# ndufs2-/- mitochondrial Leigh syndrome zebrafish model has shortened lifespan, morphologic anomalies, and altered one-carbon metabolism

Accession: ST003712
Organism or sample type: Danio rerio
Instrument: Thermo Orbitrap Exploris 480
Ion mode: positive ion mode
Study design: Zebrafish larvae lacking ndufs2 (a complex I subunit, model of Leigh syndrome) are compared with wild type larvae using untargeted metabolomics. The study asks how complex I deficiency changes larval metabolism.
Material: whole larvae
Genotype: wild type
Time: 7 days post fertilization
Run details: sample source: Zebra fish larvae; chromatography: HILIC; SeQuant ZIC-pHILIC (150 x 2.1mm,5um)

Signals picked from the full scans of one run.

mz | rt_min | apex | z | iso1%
122.081 | 7.33 | 3.1e8 | 1 | 5
104.107 | 7.33 | 6.9e7 | 1 | 0
133.080 | 7.33 | 1.2e7 | - | -
245.109 | 7.35 | 1.5e6 | - | -
132.077 | 7.38 | 6.3e8 | 1 | 0
104.107 | 7.38 | 6.5e7 | 1 | 0
114.066 | 7.38 | 4.5e6 | - | -
154.059 | 7.38 | 4.4e6 | - | -
170.033 | 7.38 | 2.4e6 | - | -
122.081 | 7.40 | 3.4e8 | 1 | 3
190.130 | 7.40 | 5.4e6 | 1 | 7
132.077 | 7.42 | 7.7e8 | 1 | 5
263.147 | 7.42 | 8.0e7 | 1 | 9
258.111 | 7.42 | 3.0e7 | 1 | 12
90.055 | 7.42 | 7.6e6 | - | -
525.286 | 7.42 | 5.7e6 | 1 | 16
156.077 | 7.45 | 1.9e7 | - | -
154.059 | 7.45 | 4.2e6 | 1 | 6
264.144 | 7.45 | 1.9e6 | - | -
132.077 | 7.47 | 8.1e8 | - | -
104.107 | 7.47 | 9.5e7 | 1 | 6
258.110 | 7.47 | 4.3e7 | 1 | 8
133.074 | 7.47 | 9.2e6 | 1 | 4
148.133 | 7.47 | 3.2e6 | - | -
389.180 | 7.47 | 2.1e6 | 1 | 16
122.081 | 7.50 | 3.2e8 | 1 | 3
123.085 | 7.50 | 7.6e6 | - | -
132.077 | 7.52 | 8.3e8 | - | -
104.107 | 7.52 | 1.0e8 | 1 | 6
114.066 | 7.52 | 9.1e6 | 1 | 3
120.066 | 7.52 | 7.3e6 | 1 | 4
110.071 | 7.52 | 4.8e6 | 1 | 7
280.092 | 7.52 | 1.5e6 | 1 | 9
104.107 | 7.54 | 1.2e8 | 1 | 5
90.055 | 7.54 | 1.5e7 | 1 | 4
156.077 | 7.57 | 9.6e7 | 1 | 6
133.074 | 7.57 | 8.9e6 | - | -
126.022 | 7.57 | 5.8e6 | - | -
180.052 | 7.57 | 4.2e6 | 1 | 5
104.107 | 7.59 | 1.3e8 | - | -
120.066 | 7.59 | 6.1e6 | - | -
148.133 | 7.59 | 4.5e6 | 1 | 10
205.071 | 7.59 | 3.1e6 | 1 | 10
110.027 | 7.61 | 1.2e7 | 1 | 2
90.055 | 7.61 | 1.1e7 | - | -
146.093 | 7.64 | 7.1e6 | 1 | 5
176.092 | 7.64 | 2.1e6 | - | -
126.022 | 7.66 | 1.5e8 | 1 | 0
290.135 | 7.66 | 1.8e6 | 1 | 10
274.093 | 7.66 | 1.7e6 | - | -
126.022 | 7.69 | 1.6e8 | 1 | 0
104.107 | 7.69 | 1.1e8 | 1 | 6
251.037 | 7.69 | 2.5e7 | 1 | 5
147.077 | 7.69 | 1.9e7 | - | -
501.067 | 7.69 | 3.8e6 | 1 | 6
127.025 | 7.69 | 3.4e6 | - | -
143.049 | 7.69 | 2.9e6 | - | -
626.081 | 7.69 | 2.6e6 | - | -
376.052 | 7.69 | 2.0e6 | - | -
310.114 | 7.69 | 1.8e6 | 1 | 12
751.096 | 7.69 | 1.5e6 | - | -
127.022 | 7.69 | 1.5e6 | - | -
130.050 | 7.71 | 1.8e7 | - | -
104.107 | 7.73 | 1.1e8 | 1 | 6
126.022 | 7.73 | 1.1e8 | 1 | 0
122.081 | 7.73 | 2.3e7 | - | -
118.086 | 7.73 | 2.7e6 | - | -
522.121 | 7.73 | 2.1e6 | - | -
773.078 | 7.73 | 1.8e6 | 1 | 13
176.103 | 7.76 | 4.1e6 | 1 | 9
367.151 | 7.76 | 1.5e6 | 1 | 18
147.077 | 7.78 | 1.8e8 | 1 | 0
148.080 | 7.78 | 1.1e7 | 1 | 3
84.044 | 7.78 | 8.1e6 | 1 | 5
177.124 | 7.78 | 4.3e6 | - | -
86.060 | 7.78 | 2.0e6 | - | -
104.107 | 7.81 | 9.3e7 | - | -
130.050 | 7.81 | 6.4e7 | 1 | 6
156.077 | 7.81 | 2.7e7 | - | -
87.044 | 7.81 | 5.0e6 | 1 | 9
101.071 | 7.81 | 1.8e6 | - | -
148.074 | 7.81 | 1.5e6 | - | -
147.077 | 7.83 | 1.8e8 | 1 | 0
104.071 | 7.83 | 4.5e7 | 1 | 7
205.130 | 7.83 | 1.6e6 | - | -
104.107 | 7.85 | 9.5e7 | - | -
130.050 | 7.85 | 5.5e7 | 1 | 7
664.117 | 7.85 | 3.9e7 | 1 | 23
123.055 | 7.85 | 1.5e6 | - | -
104.071 | 7.88 | 6.2e7 | 1 | 5
87.044 | 7.88 | 1.1e7 | 1 | 4
86.060 | 7.88 | 1.0e7 | 1 | 5
133.061 | 7.88 | 8.2e6 | - | -
114.066 | 7.88 | 5.5e6 | - | -
169.059 | 7.88 | 2.3e6 | 1 | 6
686.099 | 7.88 | 2.0e6 | 1 | 21
84.044 | 7.90 | 4.4e6 | - | -
104.107 | 7.92 | 6.5e7 | - | -
104.071 | 7.92 | 5.3e7 | - | -
177.124 | 7.92 | 2.5e7 | 1 | 7
147.077 | 7.95 | 4.8e7 | - | -
104.107 | 7.97 | 7.0e7 | 1 | 0
156.077 | 7.97 | 2.7e7 | 1 | 7
133.061 | 7.97 | 1.7e7 | 1 | 4
261.109 | 8.00 | 1.5e7 | 1 | 11
212.096 | 8.00 | 1.9e6 | - | -
202.065 | 8.02 | 1.3e7 | 1 | 8
184.073 | 8.02 | 8.6e6 | - | -
118.086 | 8.02 | 4.3e6 | - | -
106.050 | 8.02 | 3.2e6 | - | -
401.107 | 8.02 | 2.3e6 | 1 | 15
330.074 | 8.04 | 6.2e6 | 1 | 9
346.048 | 8.04 | 3.4e6 | 1 | 11
132.077 | 8.07 | 8.9e6 | - | -
348.071 | 8.07 | 4.0e6 | 1 | 12
666.133 | 8.07 | 3.7e6 | 1 | 25
198.088 | 8.07 | 2.8e6 | - | -
184.074 | 8.09 | 2.2e8 | - | -
308.092 | 8.09 | 6.3e7 | 1 | 11
106.050 | 8.09 | 1.5e7 | 1 | 4
513.140 | 8.09 | 1.8e6 | - | -
367.140 | 8.11 | 7.1e7 | - | -
148.061 | 8.11 | 1.1e7 | - | -
216.064 | 8.11 | 7.2e6 | 1 | 5
262.051 | 8.11 | 6.5e6 | - | -
104.107 | 8.14 | 3.1e7 | - | -
147.077 | 8.16 | 4.0e6 | - | -
185.077 | 8.19 | 2.1e7 | 1 | 2
149.064 | 8.19 | 9.0e6 | 1 | 17
84.044 | 8.19 | 8.5e6 | 1 | 5
427.107 | 8.19 | 5.0e6 | 1 | 11
102.055 | 8.19 | 4.6e6 | 1 | 6
184.076 | 8.19 | 3.3e6 | - | -
176.103 | 8.19 | 2.4e6 | - | -
175.072 | 8.19 | 1.8e6 | - | -
550.206 | 8.19 | 1.6e6 | 1 | 22
184.074 | 8.21 | 4.0e8 | 1 | 0
367.140 | 8.21 | 1.3e8 | 1 | 10
148.061 | 8.23 | 1.6e8 | 1 | 5
156.077 | 8.23 | 8.4e6 | - | -
206.056 | 8.23 | 8.2e6 | 1 | 5
222.030 | 8.23 | 6.2e6 | 1 | 5
389.122 | 8.23 | 4.6e6 | 1 | 10
405.096 | 8.23 | 1.5e6 | 1 | 8
185.077 | 8.26 | 1.9e7 | 1 | 18
162.076 | 8.28 | 3.7e6 | 1 | 9
134.045 | 8.30 | 1.2e7 | 1 | 6
134.045 | 8.35 | 1.6e7 | 1 | 4
262.051 | 8.35 | 8.8e6 | 1 | 5
177.062 | 8.35 | 5.6e6 | 1 | 5
489.116 | 8.40 | 1.8e7 | 1 | 15
215.018 | 8.40 | 2.2e6 | - | -
511.098 | 8.40 | 2.0e6 | 1 | 17
199.044 | 8.42 | 4.1e6 | - | -
246.157 | 8.42 | 2.2e6 | 1 | 10
231.098 | 8.42 | 1.6e6 | 1 | 10
198.088 | 8.45 | 2.8e6 | - | -
315.081 | 8.45 | 2.2e6 | 1 | 10
331.046 | 8.45 | 2.0e6 | 1 | 10
856.888 | 8.47 | 3.0e6 | 2 | 86
275.053 | 8.47 | 1.7e6 | 1 | 8
106.086 | 8.47 | 1.6e6 | - | -
122.081 | 8.49 | 9.9e6 | - | -
156.077 | 8.49 | 7.8e6 | - | -
218.150 | 8.49 | 1.5e6 | 1 | 11
142.027 | 8.59 | 3.7e7 | 1 | 3
243.075 | 8.59 | 1.9e6 | 1 | 6
283.046 | 8.61 | 8.4e6 | 1 | 5
118.086 | 8.61 | 3.5e6 | - | -
399.145 | 8.61 | 3.1e6 | 1 | 12
424.065 | 8.61 | 1.6e6 | 1 | 6
164.009 | 8.64 | 2.3e6 | - | -
142.027 | 8.66 | 3.9e7 | 1 | 3
122.081 | 8.66 | 9.9e6 | - | -
171.150 | 8.66 | 1.6e6 | - | -
202.048 | 8.66 | 1.5e6 | - | -
353.063 | 8.71 | 1.1e7 | 1 | 7
961.828 | 8.71 | 2.6e6 | 3 | 165
212.038 | 8.71 | 2.0e6 | 1 | 14
888.073 | 8.71 | 1.5e6 | - | -
184.074 | 8.73 | 7.8e7 | 1 | 0
213.047 | 8.73 | 2.8e7 | 1 | 2
212.040 | 8.73 | 6.5e6 | 1 | 4
1049.267 | 8.73 | 5.4e6 | - | -
1049.176 | 8.73 | 4.4e6 | 1 | 7
1154.193 | 8.73 | 3.9e6 | - | -
1049.723 | 8.73 | 3.6e6 | - | -
1049.631 | 8.73 | 3.5e6 | - | -
1154.293 | 8.73 | 3.4e6 | - | -
1154.393 | 8.73 | 3.4e6 | - | -
234.025 | 8.73 | 3.4e6 | - | -
961.912 | 8.73 | 3.4e6 | 3 | 89
216.015 | 8.73 | 3.1e6 | - | -
564.099 | 8.73 | 2.7e6 | 1 | 13
961.744 | 8.73 | 2.6e6 | 2 | 117
1154.494 | 8.73 | 2.5e6 | - | -
775.135 | 8.73 | 2.3e6 | - | -
962.413 | 8.73 | 1.8e6 | - | -
212.038 | 8.73 | 1.8e6 | 1 | 16
1154.694 | 8.73 | 1.6e6 | - | -
1154.795 | 8.73 | 1.6e6 | - | -
195.017 | 8.76 | 4.0e6 | - | -
445.062 | 8.76 | 2.8e6 | 1 | 10
962.329 | 8.76 | 2.3e6 | - | -
424.077 | 8.76 | 2.0e6 | - | -
1049.085 | 8.76 | 2.0e6 | 1 | 24
423.080 | 8.78 | 1.1e8 | 1 | 8
634.115 | 8.78 | 2.5e7 | 1 | 8
114.066 | 8.78 | 1.9e7 | 1 | 5
845.152 | 8.78 | 1.0e7 | 1 | 17
132.077 | 8.78 | 9.3e6 | 1 | 5
213.041 | 8.78 | 7.2e6 | 1 | 4
214.048 | 8.78 | 6.3e6 | - | -
1049.358 | 8.78 | 6.2e6 | - | -
1056.188 | 8.78 | 3.5e6 | 1 | 37
194.033 | 8.78 | 3.3e6 | - | -
395.110 | 8.78 | 2.5e6 | 1 | 10
1154.594 | 8.78 | 2.2e6 | - | -
249.999 | 8.78 | 2.0e6 | - | -
961.661 | 8.78 | 1.6e6 | 1 | 28
950.670 | 8.78 | 1.4e6 | 2 | 70
212.043 | 8.80 | 6.5e8 | - | -
962.079 | 8.80 | 4.3e6 | - | -
1049.905 | 8.80 | 1.7e6 | - | -
1068.725 | 8.80 | 1.6e6 | - | -
1068.543 | 8.80 | 1.6e6 | - | -
1049.449 | 8.83 | 5.4e6 | - | -
1153.992 | 8.83 | 2.6e6 | 1 | 14
270.097 | 8.83 | 2.2e6 | - | -
760.586 | 8.83 | 1.8e6 | 1 | 56
290.021 | 8.83 | 1.5e6 | - | -
1049.540 | 8.85 | 4.4e6 | - | -
819.126 | 8.85 | 3.2e6 | 1 | 27
616.046 | 8.85 | 1.9e6 | 1 | 18
1030.163 | 8.85 | 1.7e6 | 1 | 30
1153.892 | 8.85 | 1.7e6 | - | -
324.060 | 8.88 | 3.5e6 | 1 | 9
1049.814 | 8.88 | 2.2e6 | - | -
615.155 | 8.88 | 1.7e6 | 1 | 26
114.066 | 8.90 | 1.8e7 | - | -
608.090 | 8.90 | 8.1e6 | 1 | 17
223.075 | 8.90 | 2.9e6 | 1 | 7
1154.093 | 8.90 | 2.4e6 | - | -
315.081 | 8.90 | 1.9e6 | 1 | 14
961.995 | 8.92 | 2.8e6 | - | -
1031.806 | 8.92 | 2.4e6 | - | -
229.059 | 8.92 | 2.3e6 | - | -
344.086 | 8.92 | 1.9e6 | 1 | 11
293.099 | 8.95 | 2.1e7 | 1 | 11
204.087 | 8.95 | 5.2e6 | 1 | 11
186.076 | 8.95 | 2.9e6 | 1 | 9
1134.886 | 8.95 | 2.3e6 | - | -
1134.786 | 8.95 | 2.1e6 | - | -
1031.715 | 8.95 | 1.9e6 | - | -
1031.624 | 8.95 | 1.8e6 | - | -
1134.987 | 8.95 | 1.8e6 | - | -
1031.898 | 8.95 | 1.5e6 | - | -
122.081 | 8.97 | 7.4e6 | - | -
1134.686 | 8.97 | 2.1e6 | 1 | 5
1134.586 | 8.97 | 1.6e6 | 2 | 102
428.038 | 9.04 | 4.1e6 | 1 | 11
122.081 | 9.19 | 7.0e6 | - | -
243.027 | 9.19 | 1.9e6 | 1 | 6
184.074 | 9.23 | 7.6e6 | - | -
219.006 | 9.26 | 3.1e6 | 1 | 6
122.081 | 9.38 | 8.3e6 | - | -
114.066 | 9.38 | 7.6e6 | - | -
315.081 | 9.43 | 2.0e6 | 1 | 11
405.010 | 9.47 | 9.8e6 | 1 | 10
584.090 | 9.47 | 3.1e6 | 1 | 17
324.060 | 9.47 | 2.1e6 | 1 | 9
225.016 | 9.54 | 2.3e6 | 1 | 7
184.074 | 9.57 | 8.4e6 | - | -
183.062 | 9.62 | 6.1e6 | 1 | 8
529.985 | 9.64 | 2.9e6 | 1 | 15
165.051 | 9.66 | 5.6e6 | 1 | 6
627.950 | 9.66 | 2.1e6 | 1 | 15
508.004 | 9.69 | 1.3e8 | 1 | 11
529.973 | 9.69 | 8.3e7 | 1 | 16
571.000 | 9.69 | 3.1e7 | 1 | 17
589.010 | 9.69 | 2.1e7 | 1 | 16
1036.970 | 9.69 | 1.1e7 | 1 | 35
212.096 | 9.69 | 7.2e6 | - | -
1015.001 | 9.69 | 6.3e6 | 1 | 22
1058.939 | 9.69 | 3.7e6 | 1 | 47
586.977 | 9.69 | 2.4e6 | 1 | 15
547.000 | 9.69 | 1.6e6 | 1 | 12
551.955 | 9.71 | 3.1e6 | 1 | 14
181.029 | 9.71 | 2.7e6 | 1 | 8
509.001 | 9.71 | 2.4e6 | - | -
140.002 | 9.71 | 1.6e6 | - | -
529.985 | 9.74 | 3.0e6 | - | -
201.072 | 9.74 | 1.6e6 | - | -
136.062 | 9.78 | 2.0e6 | - | -
252.054 | 9.81 | 2.4e6 | 1 | 8
613.160 | 9.88 | 2.7e7 | 1 | 22
184.074 | 9.88 | 7.6e6 | - | -
744.084 | 9.88 | 2.2e6 | 1 | 24
114.066 | 9.90 | 5.2e6 | - | -
118.086 | 9.90 | 3.1e6 | - | -
122.081 | 9.93 | 8.1e6 | - | -
238.039 | 9.93 | 1.5e6 | 1 | 8
315.081 | 9.95 | 1.7e6 | 1 | 11
635.142 | 9.95 | 1.7e6 | 1 | 24
118.086 | 9.97 | 3.7e6 | - | -
114.066 | 10.00 | 4.9e6 | - | -
156.077 | 10.02 | 2.1e6 | 1 | 7
122.081 | 10.05 | 8.2e6 | - | -
206.152 | 10.07 | 5.8e6 | 1 | 2
118.087 | 10.12 | 3.2e6 | - | -
206.152 | 10.16 | 8.7e6 | 1 | 2
293.099 | 10.16 | 6.7e6 | 1 | 11
206.152 | 10.24 | 8.4e6 | 2 | 23
305.099 | 10.24 | 1.6e6 | 1 | 13
206.152 | 10.31 | 8.1e6 | 1 | 3
114.066 | 10.33 | 4.0e6 | - | -
118.086 | 10.33 | 3.9e6 | - | -
293.099 | 10.38 | 5.8e6 | - | -
484.977 | 10.48 | 4.3e6 | - | -
184.074 | 10.50 | 1.5e6 | - | -
122.081 | 10.55 | 6.0e6 | - | -
170.129 | 10.55 | 1.5e6 | - | -
484.977 | 10.57 | 1.1e7 | 1 | 10
547.973 | 10.57 | 4.4e6 | 1 | 13
502.003 | 10.57 | 3.6e6 | 1 | 9
212.096 | 10.57 | 2.2e6 | - | -
524.957 | 10.57 | 1.7e6 | 1 | 11
506.959 | 10.57 | 1.7e6 | - | -
506.946 | 10.60 | 3.0e6 | 1 | 11
122.081 | 10.67 | 7.0e6 | - | -
505.962 | 10.67 | 2.2e6 | - | -
203.151 | 10.69 | 1.5e6 | - | -
122.081 | 10.72 | 7.6e6 | - | -
483.993 | 10.74 | 6.8e6 | 1 | 10
505.962 | 10.74 | 2.8e6 | 1 | 11
203.151 | 10.76 | 6.5e6 | - | -
114.066 | 10.79 | 4.3e6 | - | -
118.086 | 10.79 | 4.2e6 | - | -
170.129 | 10.79 | 1.5e6 | - | -
203.151 | 10.88 | 7.4e6 | 1 | 9
122.081 | 10.88 | 7.2e6 | - | -
118.086 | 10.88 | 3.0e6 | - | -
170.129 | 10.91 | 1.5e6 | - | -
203.151 | 10.93 | 7.0e6 | 1 | 9
357.250 | 11.03 | 3.1e6 | - | -
122.081 | 11.07 | 4.6e6 | - | -
114.066 | 11.10 | 3.2e6 | - | -
357.250 | 11.19 | 1.5e7 | - | -
523.999 | 11.19 | 1.3e7 | 1 | 11
122.081 | 11.19 | 6.2e6 | - | -
179.129 | 11.19 | 3.2e6 | - | -
189.160 | 11.19 | 1.8e6 | - | -
563.979 | 11.22 | 4.4e6 | 1 | 15
545.968 | 11.22 | 1.7e6 | 1 | 14
179.129 | 11.31 | 5.2e6 | 2 | 18
118.086 | 11.31 | 4.1e6 | - | -
114.066 | 11.31 | 3.5e6 | - | -
189.160 | 11.31 | 2.9e6 | 1 | 11
369.250 | 11.31 | 2.0e6 | 1 | 21
171.149 | 11.31 | 1.4e6 | - | -
357.250 | 11.34 | 2.7e7 | 1 | 19
118.086 | 11.36 | 3.4e6 | - | -
405.010 | 11.41 | 2.5e6 | 1 | 9
118.086 | 11.48 | 3.7e6 | - | -
114.066 | 11.58 | 3.5e6 | - | -
122.081 | 11.60 | 3.6e6 | - | -
122.081 | 11.77 | 3.5e6 | - | -
122.081 | 11.89 | 3.8e6 | - | -
122.081 | 11.96 | 4.7e6 | - | -
122.081 | 12.27 | 7.2e6 | - | -
118.086 | 12.32 | 3.8e6 | - | -
114.066 | 12.37 | 3.4e6 | - | -
322.077 | 12.39 | 4.3e7 | 1 | 13
304.067 | 12.39 | 3.2e6 | - | -
170.129 | 12.39 | 1.8e6 | - | -
360.033 | 12.41 | 2.3e7 | 1 | 12
276.072 | 12.41 | 2.5e6 | 1 | 12
212.056 | 12.41 | 2.0e6 | 1 | 10
246.182 | 12.41 | 1.6e6 | 1 | 10
344.059 | 12.44 | 5.2e7 | 1 | 13
665.129 | 12.44 | 1.1e7 | 1 | 25
122.081 | 12.44 | 8.7e6 | - | -
212.095 | 12.44 | 3.3e6 | 1 | 7
194.045 | 12.44 | 2.7e6 | 1 | 9
315.080 | 12.44 | 1.9e6 | 1 | 13
171.149 | 12.44 | 1.5e6 | - | -
304.067 | 12.46 | 5.2e6 | 1 | 13
114.066 | 12.46 | 3.0e6 | - | -
323.081 | 12.49 | 6.0e6 | 1 | 4
147.113 | 12.49 | 3.3e6 | - | -
122.081 | 12.56 | 7.7e6 | - | -
118.086 | 12.60 | 4.1e6 | - | -
130.086 | 12.60 | 1.6e6 | 1 | 8
147.113 | 12.63 | 6.5e6 | 1 | 7
175.119 | 12.80 | 2.7e6 | - | -
114.066 | 12.89 | 2.9e6 | - | -
175.119 | 12.92 | 1.9e7 | - | -
175.119 | 13.06 | 3.8e7 | 1 | 0
122.081 | 13.06 | 4.6e6 | - | -
118.086 | 13.11 | 4.1e6 | 1 | 6
